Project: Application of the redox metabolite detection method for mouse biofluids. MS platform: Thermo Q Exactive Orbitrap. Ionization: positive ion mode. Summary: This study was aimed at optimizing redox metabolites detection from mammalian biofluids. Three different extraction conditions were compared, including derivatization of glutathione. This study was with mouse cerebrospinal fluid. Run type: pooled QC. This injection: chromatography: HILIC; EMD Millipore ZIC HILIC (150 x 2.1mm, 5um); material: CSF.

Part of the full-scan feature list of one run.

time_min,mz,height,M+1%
16.52,250.994,2.2e4,-
16.52,164.136,2.2e4,-
16.52,154.948,1.9e4,-
16.52,120.089,1.8e4,-
16.52,336.310,1.8e4,-
16.52,309.227,1.6e4,-
16.54,226.097,2.6e4,-
16.54,100.039,2.1e4,-
16.54,163.112,1.9e4,-
16.54,512.415,1.7e4,-
16.57,129.066,2.5e4,-
16.57,129.091,2.1e4,-
16.57,193.134,1.9e4,-
16.57,400.254,1.6e4,-
16.57,165.091,1.6e4,-
16.59,409.183,1.9e4,-
16.59,224.185,1.7e4,-
16.59,193.159,1.6e4,-
16.62,159.065,1.8e4,-
16.65,139.018,8.9e4,-
16.65,261.121,2.4e4,-
16.67,170.117,2.9e4,-
16.67,138.066,2.1e4,-
16.67,251.070,2.0e4,-
16.67,174.112,1.9e4,-
16.67,127.123,1.6e4,-
16.70,164.128,2.1e4,-
16.70,154.123,2.1e4,-
16.70,165.139,2.0e4,-
16.70,99.055,1.8e4,-
16.70,227.200,1.6e4,-
16.72,280.162,2.5e4,-
16.72,142.134,2.1e4,-
16.72,150.091,2.0e4,-
16.72,340.915,1.6e4,-
16.75,359.921,2.1e4,-
16.75,137.025,1.9e4,-
16.75,177.112,1.8e4,-
16.75,437.345,1.8e4,-
16.75,221.138,1.7e4,-
